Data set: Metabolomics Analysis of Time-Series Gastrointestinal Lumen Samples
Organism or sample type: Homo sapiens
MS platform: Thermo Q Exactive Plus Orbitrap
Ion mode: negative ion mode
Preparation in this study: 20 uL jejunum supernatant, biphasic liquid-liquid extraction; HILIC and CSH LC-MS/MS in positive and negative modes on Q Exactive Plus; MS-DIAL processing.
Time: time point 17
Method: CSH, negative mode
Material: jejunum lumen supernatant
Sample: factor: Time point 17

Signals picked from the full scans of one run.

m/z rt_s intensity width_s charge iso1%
159.9741 317 1.6e5 13 - -
493.3581 317 1.3e5 2 - -
264.0156 317 1.1e5 3 - -
559.3058 317 1.1e5 3 - -
405.2662 317 1.1e5 4 - -
804.5744 317 5.6e5 4 1 51
924.5921 317 3.6e5 3 1 70
394.2615 317 2.4e5 13 - -
439.2820 317 2.0e5 12 - -
209.9333 317 1.2e5 7 - -
515.4303 317 1.2e5 2 - -
214.0645 317 1.4e5 5 - -
212.9263 318 3.8e5 3 - -
211.2267 318 2.8e5 2 - -
878.6011 319 2.7e5 5 1 56
297.9965 319 1.8e5 10 - -
336.9630 319 1.2e5 12 - -
208.9334 320 7.8e5 22 - -
212.9264 320 3.2e5 7 - -
854.5889 320 9.1e4 8 - -
525.3701 320 7.9e4 4 - -
558.4638 320 3.7e5 4 1 39
830.5894 320 3.6e5 10 - -
305.0221 320 2.1e5 18 - -
336.9086 320 1.1e5 3 - -
268.9003 320 1.1e5 5 - -
140.9847 320 1.1e5 3 - -
868.6048 321 2.6e5 4 1 51
489.3936 321 1.8e5 3 - -
582.5091 321 1.4e5 2 - -
382.9141 321 1.2e5 3 - -
310.9011 321 1.9e5 15 - -
214.0645 321 1.3e5 4 - -
276.9907 322 9.1e4 8 - -
215.0810 322 8.9e4 4 - -
233.9230 322 2.0e5 21 - -
209.0033 322 1.0e5 3 - -
212.0203 323 8.6e5 6 - -
286.9108 323 4.5e5 19 - -
210.9303 323 4.5e5 22 - -
418.9116 323 1.3e5 5 - -
404.8959 323 9.5e4 13 - -
141.0517 323 9.5e4 11 - -
292.9449 323 1.2e5 2 - -
445.2200 323 3.7e5 21 - -
288.9076 323 2.7e5 13 - -
508.3477 323 2.7e5 19 - -
381.3723 323 2.2e5 4 - -
254.9600 324 2.2e5 16 - -
202.9860 324 2.2e5 24 - -
292.8904 324 2.1e5 21 - -
862.6063 324 1.3e5 3 - -
314.9267 324 2.1e5 21 - -
213.0220 324 1.4e5 3 - -
381.0082 324 1.3e5 5 - -
212.1097 324 1.2e5 4 - -
486.8985 324 1.1e5 3 - -
287.9103 324 1.0e5 6 - -
287.9934 324 9.5e4 4 - -
116.9708 325 1.4e5 7 - -
116.9269 325 1.4e5 5 - -
374.8934 325 1.1e5 3 - -
440.9476 325 9.6e4 4 - -
291.0066 325 2.2e5 8 - -
831.5938 325 2.0e5 4 - -
230.0479 325 1.6e5 6 - -
508.3711 325 9.5e4 5 - -
213.0201 325 1.6e5 17 - -
242.9843 325 1.1e5 3 - -
215.0810 325 9.0e4 5 - -
234.9197 326 3.1e5 21 - -
330.9993 326 1.1e5 1 - -
358.9450 326 1.1e5 2 - -
414.8861 326 1.2e5 5 - -
358.9939 326 1.2e5 5 - -
344.9292 327 1.4e5 2 - -
299.0051 327 1.7e5 18 - -
366.9923 327 8.5e4 19 - -
373.0092 328 1.5e5 4 - -
387.0250 328 9.6e4 3 - -
135.0343 329 2.7e5 16 - -
211.2252 329 2.3e5 2 - -
212.0480 329 1.5e5 7 - -
214.0646 329 1.4e5 3 - -
892.6069 329 1.8e5 4 - -
115.9191 329 1.1e5 4 - -
426.9320 329 1.1e5 5 - -
284.9895 329 1.1e5 10 - -
276.9421 329 9.4e4 3 - -
116.0238 329 9.4e4 2 - -
1173.7587 330 1.6e5 3 1 52
537.3969 330 2.0e5 2 - -
212.0516 330 2.7e5 22 - -
778.5582 330 1.3e5 3 - -
127.3438 331 9.9e4 2 - -
536.3940 331 4.5e5 4 - -
118.3494 332 8.8e5 4 - -
118.3521 332 4.7e5 4 - -
118.6002 332 3.1e5 4 - -
445.3524 332 2.1e5 12 - -
215.0809 332 8.0e4 7 - -
1175.7729 332 6.2e5 3 1 67
129.8511 332 8.2e4 3 - -
516.4037 333 3.2e5 4 1 28
163.1113 333 2.5e5 39 - -
213.1332 333 1.8e5 18 - -
118.6028 333 1.5e5 5 - -
218.9623 333 1.4e5 5 - -
391.3022 334 9.6e4 8 - -
316.1030 334 2.8e5 8 - -
304.2100 334 2.2e5 7 - -
148.1116 334 1.7e5 9 - -
449.3108 334 6.9e5 7 1 32
184.0420 334 5.9e5 12 - -
244.0635 334 5.9e5 10 - -
344.1343 334 4.0e5 7 - -
166.0314 334 3.4e5 17 - -
794.5455 334 2.3e5 4 - -
982.5955 334 2.0e5 6 1 78
204.6474 334 2.0e5 4 - -
744.5524 334 1.8e5 2 1 29
300.1253 334 1.4e5 1 - -
332.2693 334 1.4e5 13 - -
186.1124 334 1.3e5 2 - -
405.2663 334 1.3e5 3 - -
968.5803 334 1.3e5 6 - -
302.0874 334 7.8e4 7 - -
378.2748 335 5.8e5 8 - -
507.3727 335 4.6e5 8 1 17
886.5771 335 4.4e5 5 1 46
211.2260 335 3.1e5 5 - -
197.0473 335 2.4e5 15 - -
801.5742 335 1.9e5 3 - -
358.1499 335 8.5e5 9 - -
433.3337 335 5.9e5 8 1 44
419.3183 335 3.7e5 9 1 37
383.1733 335 1.5e5 5 - -
619.4602 335 1.4e5 3 1 44
379.2670 335 1.3e5 4 - -
145.0854 335 1.3e5 4 - -
286.1106 335 1.1e5 7 - -
298.1289 336 3.4e5 6 - -
230.0479 336 3.2e5 6 - -
287.9932 336 2.5e5 6 - -
256.0820 336 1.8e5 3 - -
226.0896 336 1.5e5 5 - -
795.5488 336 1.1e5 6 1 61
577.4130 336 2.2e5 5 1 27
1579.1649 336 1.3e5 3 - -
159.1012 336 1.3e5 5 - -
533.4042 336 1.1e5 3 - -
284.2667 337 2.2e5 7 - -
137.0259 337 1.9e5 7 - -
126.0908 337 1.5e5 4 - -
288.0298 337 1.5e5 5 - -
143.0196 337 1.5e5 8 - -
210.0584 337 2.5e5 12 - -
359.1520 337 2.0e5 4 - -
227.2006 337 1.8e5 9 - -
173.1168 337 1.4e5 3 - -
212.0583 337 7.8e5 93 - -
407.2824 337 1.2e5 4 - -
269.0876 337 1.2e5 11 - -
393.2832 338 2.6e5 27 - -
515.4303 338 1.3e5 2 - -
403.3051 338 1.0e5 9 - -
140.9998 338 8.2e5 11 - -
139.0054 338 4.8e5 15 - -
529.4454 339 3.3e5 5 1 39
137.0259 339 1.8e5 4 - -
214.0647 339 1.6e5 3 - -
157.0854 339 1.4e5 4 - -
138.0180 339 9.9e4 10 - -
868.6049 339 7.5e5 5 1 55
156.9959 339 9.9e4 6 - -
155.9454 340 2.3e5 13 - -
439.2822 340 1.9e5 10 - -
507.3980 340 1.1e5 2 - -
174.9522 340 8.6e5 24 - -
505.4005 340 2.5e5 4 - -
211.2238 340 1.8e5 3 - -
212.9284 340 1.8e5 2 - -
121.0279 340 1.2e5 6 - -
777.5631 341 1.1e5 3 - -
582.5084 341 3.1e5 4 1 41
176.9479 341 3.0e5 23 - -
536.5028 341 1.6e5 3 - -
334.1056 341 1.3e5 4 - -
470.2665 341 1.1e5 7 - -
215.0804 341 1.1e5 5 - -
599.4989 342 4.7e5 4 1 36
382.9134 342 1.1e5 2 - -
446.2222 342 1.0e5 5 - -
233.9229 342 1.6e5 7 - -
447.2168 342 1.4e5 3 - -
508.3476 342 1.5e5 5 1 22
483.3263 343 2.1e5 14 - -
370.2427 343 1.7e5 13 - -
264.0155 343 1.2e5 11 - -
142.0395 343 8.3e4 21 - -
482.3316 344 1.8e5 9 - -
265.1467 344 1.1e5 4 - -
165.0393 344 1.1e5 2 - -
830.5899 344 4.6e5 5 1 61
926.6082 344 3.3e5 5 1 66
806.5898 344 1.2e5 3 - -
115.9191 344 1.2e5 4 - -
201.0242 344 1.1e5 9 - -
344.1343 345 2.8e5 4 - -
232.9783 345 2.6e5 13 - -
394.2615 345 2.3e5 10 - -
297.1520 345 1.2e5 5 - -
577.4126 345 1.2e5 3 - -
1008.6098 345 9.3e4 4 - -
135.0341 345 2.5e5 6 - -
288.0299 345 9.9e4 4 - -
262.0201 346 2.5e5 17 - -
912.5934 346 1.5e5 4 1 43
409.2432 346 1.3e5 3 - -
215.0811 346 9.9e4 5 - -
994.5957 346 8.4e4 2 - -
469.2641 346 3.3e5 15 - -
137.0259 346 2.0e5 2 - -
212.1266 347 8.1e5 5 - -
211.2269 347 3.1e5 4 - -
284.9895 347 1.1e5 9 - -
215.0033 347 4.3e5 24 - -
212.9259 347 3.5e5 8 - -
445.2201 347 3.2e5 21 - -
234.9197 347 2.4e5 21 - -
175.9517 347 1.3e5 4 - -
269.2479 347 1.2e5 5 - -
156.9419 348 2.5e5 21 - -
598.4959 348 1.6e5 5 - -
142.0033 348 1.0e5 2 - -
146.0232 348 1.0e5 6 - -
216.0761 348 1.0e5 10 - -
214.0646 348 1.2e5 3 - -
310.9011 349 2.0e5 14 - -
292.9449 349 1.4e5 6 - -
370.8674 349 8.9e4 7 - -
116.9269 349 1.6e5 7 - -
626.3355 349 1.4e5 4 1 23
358.9941 350 1.4e5 3 - -
471.3828 350 9.3e4 3 - -
210.9303 351 3.6e5 22 - -
135.0343 352 2.4e5 10 - -
297.9965 352 1.5e5 8 - -
906.6331 352 5.1e5 4 1 56
288.9077 353 2.2e5 15 - -
330.9990 353 1.2e5 4 - -
621.4718 353 9.3e4 3 - -
208.9335 353 7.0e5 22 - -
211.2263 353 2.5e5 5 - -
116.9708 353 2.0e5 9 - -
286.9108 354 4.0e5 20 - -
477.3909 354 1.4e5 4 - -
571.4958 355 2.9e5 3 1 37
574.4957 355 2.5e5 4 - -
832.6055 355 2.4e5 5 1 47
595.5410 355 1.6e5 3 - -
598.5160 355 9.6e4 3 - -
491.3759 355 9.5e4 3 - -
268.9004 355 8.8e4 14 - -
870.6213 355 4.4e5 5 1 56
733.5393 356 1.4e5 3 1 42
575.4989 356 1.0e5 3 - -
434.3374 356 9.9e4 3 - -
374.8933 357 1.3e5 5 - -
215.0809 357 9.2e4 2 - -
292.8904 357 2.1e5 10 - -
396.9293 357 1.6e5 15 - -
137.0259 357 1.3e5 5 - -
455.0123 357 1.2e5 4 - -
141.0516 358 7.9e4 6 - -
240.9445 358 8.9e4 8 - -
135.0341 359 2.1e5 4 - -
300.9111 359 9.5e4 5 - -
242.9843 359 9.9e4 3 - -
284.2667 360 1.9e5 12 - -
508.3472 360 1.8e5 2 - -
426.9318 360 1.3e5 9 - -
116.9269 360 1.2e5 3 - -
605.4773 360 2.1e5 3 - -
393.2945 360 1.9e5 7 - -
387.0248 360 1.5e5 6 - -
445.3524 360 1.4e5 6 - -
710.5019 361 5.3e5 4 - -
577.4128 361 1.7e5 6 - -
215.0669 361 7.8e4 6 - -
465.4660 361 2.3e5 5 1 27
316.1030 361 2.0e5 7 - -
486.8983 361 1.2e5 7 - -
593.5248 361 4.2e5 4 1 54
634.5510 361 2.6e5 3 - -
256.0818 361 7.6e4 2 - -
358.1500 362 6.2e5 6 1 23
449.3109 362 4.8e5 6 1 34
152.6348 362 3.6e5 4 - -
711.5043 362 3.1e5 3 1 21
298.1290 362 2.5e5 6 - -
146.6237 362 2.1e5 5 - -
152.6386 362 2.0e5 4 - -
304.2127 362 1.7e5 4 - -
610.8180 362 1.6e5 2 - -
692.5426 362 1.6e5 2 - -
635.5345 362 1.5e5 2 - -
146.6272 362 1.3e5 4 - -
152.8859 362 1.3e5 2 - -
149.1311 362 1.2e5 2 - -
464.3288 362 5.0e5 5 - -
344.9291 362 1.6e5 5 - -
213.0208 362 1.6e5 7 - -
482.3316 362 1.4e5 5 - -
378.2747 363 4.5e5 7 - -
419.3183 363 2.8e5 6 1 39
619.4600 363 1.2e5 5 - -
624.5189 363 2.5e5 5 - -
344.1342 363 2.3e5 6 - -
212.0208 364 7.2e5 3 - -
465.4662 365 1.7e5 3 - -
142.0395 365 9.3e4 4 - -
140.9848 365 8.2e4 2 - -
135.0342 366 2.5e5 10 - -
414.8861 366 1.2e5 6 - -
215.0807 366 9.1e4 5 - -
268.9004 366 1.1e5 3 - -
116.9709 367 1.7e5 12 - -
501.4296 367 2.0e5 3 - -
212.1101 367 1.1e5 4 - -
292.8905 368 2.2e5 47 - -
143.0196 368 1.0e5 5 - -
159.9774 368 8.3e4 2 - -
817.6430 369 1.5e5 3 - -
212.0448 369 1.1e5 2 - -
146.9643 369 8.8e4 4 - -
358.9449 369 1.5e5 4 - -
213.1333 369 1.5e5 4 - -
240.9446 370 1.1e5 10 - -
137.0258 370 1.7e5 2 - -
126.0908 370 9.7e4 5 - -
114.9347 370 8.5e4 8 - -
236.9703 370 1.3e5 7 - -
233.9230 371 1.7e5 12 - -
129.0541 371 1.1e5 3 - -
215.0806 371 1.0e5 2 - -
300.9113 371 1.0e5 4 - -
446.2220 371 9.5e4 4 - -
163.1113 371 3.0e5 6 - -
820.6054 371 2.7e5 4 - -
404.8955 372 1.1e5 2 - -
821.6090 372 1.1e5 4 - -
286.9109 372 4.0e5 44 - -
445.2201 372 3.9e5 17 - -
208.9335 373 6.4e5 46 - -
370.2428 373 1.5e5 5 - -
119.0235 373 9.1e4 11 - -
176.9479 374 2.9e5 35 - -
501.4300 374 1.5e5 3 1 30
403.3052 374 9.1e4 2 - -
447.2169 375 1.8e5 12 - -
196.0237 375 1.3e5 2 - -
366.9923 375 1.1e5 3 - -
215.0807 375 7.9e4 6 - -
358.9941 375 1.5e5 2 - -
832.6058 375 1.2e5 2 1 81
928.6241 375 1.0e5 5 - -
127.0001 375 8.0e5 3 - -
212.0516 375 2.3e5 22 - -
135.0342 376 2.6e5 18 - -
210.9304 377 3.8e5 45 - -
156.9419 377 2.0e5 22 - -
344.1343 377 1.3e5 7 - -
175.9517 377 1.1e5 7 - -
383.1736 377 9.8e4 5 - -
140.9998 377 8.1e5 12 - -
220.0189 377 1.7e5 12 - -
199.1692 377 1.4e5 3 - -
156.9959 377 1.2e5 5 - -
441.2800 377 1.0e5 2 - -
393.2832 378 2.3e5 12 - -
508.3479 378 1.7e5 7 - -
619.4598 378 1.2e5 3 - -
449.3109 378 2.7e5 9 - -
492.3605 378 2.3e5 6 - -
232.9781 378 2.0e5 18 - -
409.4037 378 1.6e5 3 - -
297.9965 378 1.5e5 9 - -
304.2068 378 1.3e5 4 - -
409.2435 378 1.2e5 3 - -
786.5247 378 1.2e5 5 - -
256.0818 378 1.1e5 6 - -
648.3694 378 1.1e5 4 - -
800.5404 378 5.9e5 5 1 52
481.3290 378 5.3e5 17 1 33
394.2616 378 2.9e5 8 - -
469.2642 378 2.7e5 18 1 24
262.0201 378 2.6e5 20 - -
882.5431 378 2.1e5 4 - -
507.3734 378 1.7e5 8 1 25
